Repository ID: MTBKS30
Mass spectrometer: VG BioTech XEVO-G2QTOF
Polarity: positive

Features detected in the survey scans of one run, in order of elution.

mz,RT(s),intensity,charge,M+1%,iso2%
91.505,502,2.8e2,-,-,-
156.989,502,2.1e2,-,-,-
449.114,502,1.3e2,-,-,-
342.303,502,1.2e2,-,-,-
211.168,503,1.5e2,-,-,-
153.128,503,1.2e2,-,-,-
381.079,503,1.0e2,-,-,-
295.228,503,1.6e2,-,-,-
160.097,503,1.1e2,-,-,-
186.978,503,2.3e2,-,-,-
148.059,503,1.7e2,-,-,-
141.980,503,1.5e2,-,-,-
165.983,503,1.2e2,-,-,-
163.036,503,3.3e2,-,-,-
190.955,503,1.6e2,-,-,-
141.984,503,1.6e2,-,-,-
158.966,503,2.1e2,-,-,-
224.167,503,1.6e2,-,-,-
224.163,504,2.3e2,-,-,-
130.966,504,1.1e2,-,-,-
158.960,504,2.8e2,-,-,-
89.506,504,1.1e2,-,-,-
284.907,504,1.1e2,-,-,-
158.955,504,1.6e2,-,-,-
213.184,504,1.5e2,-,-,-
94.044,504,1.3e2,-,-,-
102.033,504,1.3e2,-,-,-
182.984,504,1.3e2,-,-,-
130.054,504,1.1e2,-,-,-
297.246,505,1.8e2,-,-,-
147.929,505,1.7e2,-,-,-
223.982,505,1.7e2,-,-,-
176.095,505,1.1e2,-,-,-
154.992,505,1.5e2,-,-,-
337.212,506,1.2e2,-,-,-
147.073,506,1.0e2,-,-,-
297.240,506,2.3e2,-,-,-
102.033,506,1.8e2,-,-,-
99.513,506,1.2e2,-,-,-
156.987,507,1.3e2,-,-,-
355.105,507,2.0e2,-,-,-
128.108,507,1.4e2,-,-,-
281.245,507,2.1e2,-,-,-
186.979,507,2.0e2,-,-,-
148.062,507,1.7e2,-,-,-
110.023,507,1.1e2,-,-,-
132.532,507,1.1e2,-,-,-
225.187,507,1.1e2,-,-,-
188.960,508,1.8e2,-,-,-
140.997,508,1.7e2,-,-,-
195.995,508,1.2e2,-,-,-
160.095,508,1.1e2,-,-,-
163.040,509,2.7e2,-,-,-
279.233,510,3.6e2,-,-,-
141.980,510,1.7e2,-,-,-
186.957,510,1.1e2,-,-,-
158.963,510,2.8e2,-,-,-
251.201,510,1.3e2,-,-,-
213.185,510,1.7e2,-,-,-
184.989,510,3.2e2,-,-,-
140.992,511,1.5e2,-,-,-
110.017,511,2.5e2,-,-,-
112.519,511,2.4e2,-,-,-
102.035,511,1.1e2,-,-,-
139.983,511,1.9e2,-,-,-
171.149,511,1.4e2,-,-,-
156.993,511,1.1e2,-,-,-
149.928,511,1.8e2,-,-,-
148.058,511,1.7e2,-,-,-
91.500,511,1.3e2,-,-,-
94.046,511,1.2e2,-,-,-
279.230,512,2.1e2,-,-,-
91.507,512,1.1e2,-,-,-
169.976,512,1.6e2,-,-,-
223.989,512,1.9e2,-,-,-
110.020,512,1.7e2,-,-,-
113.017,512,3.0e2,-,-,-
91.504,513,3.1e2,-,-,-
224.159,513,1.4e2,-,-,-
165.981,513,1.1e2,-,-,-
131.534,513,2.5e2,-,-,-
130.050,513,1.6e2,-,-,-
188.957,513,1.1e2,-,-,-
160.982,513,1.1e2,-,-,-
190.962,513,1.1e2,-,-,-
163.038,513,3.4e2,-,-,-
186.985,513,1.6e2,-,-,-
518.316,513,1.2e2,-,-,-
156.989,513,1.2e2,-,-,-
227.196,513,1.0e2,-,-,-
158.960,513,2.6e2,-,-,-
147.931,513,1.3e2,-,-,-
186.976,514,1.3e2,-,-,-
158.964,514,2.0e2,-,-,-
251.196,514,1.3e2,-,-,-
564.408,514,1.1e2,-,-,-
140.997,514,1.6e2,-,-,-
163.042,514,1.6e2,-,-,-
141.984,514,1.5e2,-,-,-
149.932,514,1.4e2,-,-,-
148.061,514,1.0e2,-,-,-
112.522,515,1.8e2,-,-,-
160.093,515,1.1e2,-,-,-
109.520,515,1.0e2,-,-,-
281.256,515,1.1e2,-,-,-
163.035,515,1.1e2,-,-,-
151.032,515,1.0e2,-,-,-
293.208,516,1.3e2,-,-,-
188.953,516,1.3e2,-,-,-
295.232,516,1.1e2,-,-,-
94.045,516,1.5e2,-,-,-
239.200,516,1.2e2,-,-,-
140.996,516,1.5e2,-,-,-
156.990,516,1.4e2,-,-,-
153.128,516,1.3e2,-,-,-
227.197,516,1.2e2,-,-,-
91.506,516,1.2e2,-,-,-
110.020,517,2.3e2,-,-,-
297.238,517,2.3e2,-,-,-
421.253,517,1.5e2,-,-,-
355.100,517,1.6e2,-,-,-
131.531,517,2.3e2,-,-,-
149.928,517,1.2e2,-,-,-
158.960,518,3.3e2,-,-,-
467.244,518,2.2e2,-,-,-
141.981,518,1.5e2,-,-,-
102.034,518,1.2e2,-,-,-
512.296,518,1.8e2,-,-,-
223.988,518,1.7e2,-,-,-
467.252,519,2.1e2,-,-,-
224.163,519,1.7e2,-,-,-
128.108,519,1.1e2,-,-,-
279.234,520,2.4e2,-,-,-
467.230,520,1.1e2,-,-,-
449.095,520,1.0e2,-,-,-
110.022,520,1.2e2,-,-,-
128.947,520,1.1e2,-,-,-
148.063,520,1.5e2,-,-,-
281.252,520,1.8e2,-,-,-
130.050,520,1.1e2,-,-,-
99.510,520,1.0e2,-,-,-
342.301,521,1.5e2,-,-,-
251.190,521,1.1e2,-,-,-
227.197,521,1.2e2,-,-,-
94.045,521,1.2e2,-,-,-
110.018,521,1.6e2,-,-,-
147.933,521,1.6e2,-,-,-
149.934,522,1.5e2,-,-,-
335.197,522,1.2e2,-,-,-
156.993,522,1.1e2,-,-,-
160.095,522,1.6e2,-,-,-
163.037,522,1.8e2,-,-,-
128.109,522,1.4e2,-,-,-
188.955,522,1.4e2,-,-,-
353.211,522,1.7e2,-,-,-
91.505,523,2.0e2,-,-,-
224.166,523,1.8e2,-,-,-
297.242,523,2.3e2,-,-,-
281.253,523,1.6e2,-,-,-
148.056,523,1.2e2,-,-,-
251.200,523,1.0e2,-,-,-
186.981,524,3.2e2,-,-,-
148.064,524,1.6e2,-,-,-
171.148,524,1.3e2,-,-,-
132.530,524,1.0e2,-,-,-
437.278,524,1.8e2,-,-,-
182.962,524,1.4e2,-,-,-
153.125,524,1.4e2,-,-,-
130.049,524,1.6e2,-,-,-
455.273,525,1.4e2,-,-,-
190.961,525,1.2e2,-,-,-
101.068,525,1.0e2,-,-,-
85.076,525,1.4e2,-,-,-
110.022,525,1.9e2,-,-,-
147.932,525,1.4e2,-,-,-
90.497,525,1.0e2,-,-,-
297.243,525,2.2e2,-,-,-
131.532,525,1.2e2,-,-,-
279.231,526,2.2e2,-,-,-
437.273,526,1.5e2,-,-,-
224.168,526,1.4e2,-,-,-
190.953,526,1.7e2,-,-,-
141.988,526,1.1e2,-,-,-
143.955,526,1.1e2,-,-,-
94.044,526,2.3e2,-,-,-
223.992,526,1.4e2,-,-,-
143.125,526,1.3e2,-,-,-
279.235,526,2.8e2,-,-,-
91.502,526,1.5e2,-,-,-
281.241,526,1.4e2,-,-,-
188.956,526,1.2e2,-,-,-
140.997,526,1.0e2,-,-,-
149.932,527,1.7e2,-,-,-
195.993,527,1.4e2,-,-,-
147.928,527,1.5e2,-,-,-
115.963,527,1.0e2,-,-,-
186.983,527,2.1e2,-,-,-
281.253,528,1.5e2,-,-,-
165.984,528,1.3e2,-,-,-
171.148,528,1.3e2,-,-,-
186.978,530,2.5e2,-,-,-
141.983,530,1.8e2,-,-,-
113.016,530,2.7e2,-,-,-
284.907,530,1.8e2,-,-,-
91.505,530,1.6e2,-,-,-
128.106,531,1.0e2,-,-,-
281.244,531,2.8e2,-,-,-
279.228,531,1.7e2,-,-,-
195.995,531,1.1e2,-,-,-
188.959,531,1.0e2,-,-,-
110.021,531,2.0e2,-,-,-
131.536,531,1.8e2,-,-,-
176.092,532,1.7e2,-,-,-
156.992,532,1.7e2,-,-,-
160.982,532,1.3e2,-,-,-
186.983,532,1.8e2,-,-,-
297.249,532,2.3e2,-,-,-
148.061,532,1.7e2,-,-,-
149.931,532,1.2e2,-,-,-
140.996,532,1.6e2,-,-,-
182.957,533,1.3e2,-,-,-
110.018,533,2.0e2,-,-,-
102.033,533,1.3e2,-,-,-
223.984,533,1.3e2,-,-,-
188.960,533,1.4e2,-,-,-
132.528,533,1.4e2,-,-,-
279.233,534,2.2e2,-,-,-
110.021,534,1.9e2,-,-,-
101.071,534,1.3e2,-,-,-
158.964,534,2.8e2,-,-,-
335.197,534,1.5e2,-,-,-
156.989,534,1.8e2,-,-,-
163.039,535,3.1e2,-,-,-
94.045,535,1.7e2,-,-,-
130.047,535,1.6e2,-,-,-
381.086,535,1.1e2,-,-,-
160.095,535,1.1e2,-,-,-
281.245,535,2.0e2,-,-,-
110.017,535,1.2e2,-,-,-
186.978,535,3.6e2,-,-,-
113.017,535,3.4e2,-,-,-
142.119,535,3.1e2,-,-,-
188.956,536,1.2e2,-,-,-
199.170,536,1.1e2,-,-,-
112.519,536,2.9e2,-,-,-
130.967,536,1.5e2,-,-,-
102.032,536,1.5e2,-,-,-
142.129,536,1.3e2,-,-,-
184.992,536,2.2e2,-,-,-
279.241,536,1.1e2,-,-,-
224.164,537,2.6e2,-,-,-
147.931,537,1.3e2,-,-,-
91.502,537,2.4e2,-,-,-
279.224,537,2.0e2,-,-,-
158.957,537,1.7e2,-,-,-
110.016,537,1.4e2,-,-,-
190.955,538,1.5e2,-,-,-
151.031,538,1.1e2,-,-,-
224.167,538,1.4e2,-,-,-
227.206,538,1.3e2,-,-,-
131.535,538,1.2e2,-,-,-
142.123,539,3.5e2,-,-,-
335.200,539,2.8e2,-,-,-
156.987,539,1.7e2,-,-,-
148.060,539,1.7e2,-,-,-
186.987,539,1.2e2,-,-,-
176.092,540,2.3e2,-,-,-
165.982,540,1.2e2,-,-,-
90.501,541,1.8e2,-,-,-
182.964,541,1.2e2,-,-,-
114.017,541,1.0e2,-,-,-
158.960,542,2.3e2,-,-,-
297.244,542,2.6e2,-,-,-
255.233,542,1.3e2,-,-,-
91.507,542,1.0e2,-,-,-
113.015,542,3.0e2,-,-,-
284.913,542,1.2e2,-,-,-
91.500,543,2.3e2,-,-,-
99.512,543,1.4e2,-,-,-
171.148,543,1.2e2,-,-,-
148.062,543,1.8e2,-,-,-
128.105,543,1.0e2,-,-,-
355.103,543,1.0e2,-,-,-
141.985,543,1.5e2,-,-,-
143.123,543,1.1e2,-,-,-
223.987,543,1.8e2,-,-,-
297.240,543,1.5e2,-,-,-
160.096,544,1.8e2,-,-,-
149.929,544,1.2e2,-,-,-
85.075,544,1.0e2,-,-,-
435.257,544,1.5e2,-,-,-
190.960,544,1.2e2,-,-,-
156.993,544,2.2e2,-,-,-
158.964,544,1.6e2,-,-,-
140.998,544,1.4e2,-,-,-
186.984,545,2.2e2,-,-,-
130.051,545,2.2e2,-,-,-
110.020,545,2.8e2,-,-,-
279.230,545,1.6e2,-,-,-
284.326,545,1.5e2,-,-,-
381.081,545,1.4e2,-,-,-
449.101,545,1.2e2,-,-,-
156.985,545,1.1e2,-,-,-
102.032,545,1.4e2,-,-,-
101.070,545,1.3e2,-,-,-
255.237,545,1.3e2,-,-,-
284.333,546,2.1e2,-,-,-
156.990,546,1.2e2,-,-,-
147.930,546,1.3e2,-,-,-
90.500,546,2.3e2,-,-,-
128.107,546,1.0e2,-,-,-
158.984,546,1.0e2,-,-,-
188.959,547,1.6e2,-,-,-
478.293,547,1.6e2,-,-,-
520.355,547,1.0e2,-,-,-
195.996,547,1.1e2,-,-,-
85.076,547,1.0e2,-,-,-
110.019,547,2.3e2,-,-,-
143.958,547,1.4e2,-,-,-
186.959,547,1.2e2,-,-,-
284.908,548,1.4e2,-,-,-
169.978,548,1.1e2,-,-,-
520.334,548,3.3e2,-,-,-
279.228,548,1.8e2,-,-,-
176.091,548,1.6e2,-,-,-
156.988,548,1.7e2,-,-,-
113.020,548,1.1e2,-,-,-
188.955,548,1.7e2,-,-,-
284.914,548,1.4e2,-,-,-
449.110,548,1.1e2,-,-,-
131.533,549,2.3e2,-,-,-
114.015,549,1.3e2,-,-,-
148.057,549,1.8e2,-,-,-
158.963,549,2.0e2,-,-,-
113.016,551,3.3e2,-,-,-
153.127,551,1.7e2,-,-,-
284.906,551,1.4e2,-,-,-
281.239,551,1.4e2,-,-,-
149.929,551,1.2e2,-,-,-
101.073,551,1.1e2,-,-,-
149.023,551,1.0e2,-,-,-
186.976,551,2.6e2,-,-,-
227.196,551,1.1e2,-,-,-
140.992,552,1.6e2,-,-,-
255.232,552,1.3e2,-,-,-
182.987,552,1.0e2,-,-,-
297.244,552,2.2e2,-,-,-
223.986,552,1.4e2,-,-,-
130.048,553,1.8e2,-,-,-
279.232,553,2.7e2,-,-,-
131.536,553,1.1e2,-,-,-
158.960,553,2.9e2,-,-,-
149.931,553,1.6e2,-,-,-
147.077,553,1.1e2,-,-,-
163.039,554,3.4e2,-,-,-
94.045,554,1.6e2,-,-,-
114.015,554,1.3e2,-,-,-
186.957,554,1.3e2,-,-,-
171.147,554,1.2e2,-,-,-
142.988,554,1.2e2,-,-,-
281.247,554,1.5e2,-,-,-
163.032,554,1.4e2,-,-,-
195.991,554,1.3e2,-,-,-
311.254,555,1.1e2,-,-,-
160.096,555,1.0e2,-,-,-
297.236,555,1.0e2,-,-,-
91.503,555,2.6e2,-,-,-
141.984,555,2.1e2,-,-,-
279.237,555,1.7e2,-,-,-
147.932,555,1.6e2,-,-,-
165.983,555,1.5e2,-,-,-
128.109,555,1.5e2,-,-,-
255.238,555,1.2e2,-,-,-
223.992,555,1.7e2,-,-,-
156.990,555,1.4e2,-,-,-
188.960,555,1.4e2,-,-,-
132.532,555,1.0e2,-,-,-
281.242,556,1.4e2,-,-,-
110.022,556,1.3e2,-,-,-
109.520,556,1.0e2,-,-,-
182.963,556,1.1e2,-,-,-
284.914,556,1.1e2,-,-,-
279.226,556,1.5e2,-,-,-
190.956,556,1.5e2,-,-,-
158.984,556,1.1e2,-,-,-
140.997,557,1.8e2,-,-,-
99.512,557,1.4e2,-,-,-
186.980,557,3.1e2,-,-,-
478.294,557,2.7e2,-,-,-
163.040,557,2.4e2,-,-,-
110.019,557,1.5e2,-,-,-
130.051,557,2.3e2,-,-,-
297.241,557,1.5e2,-,-,-
160.981,557,1.1e2,-,-,-
195.994,557,1.0e2,-,-,-
182.958,558,1.3e2,-,-,-
128.107,558,1.1e2,-,-,-
149.933,558,2.0e2,-,-,-
520.330,558,3.6e2,-,-,-
94.047,558,1.4e2,-,-,-
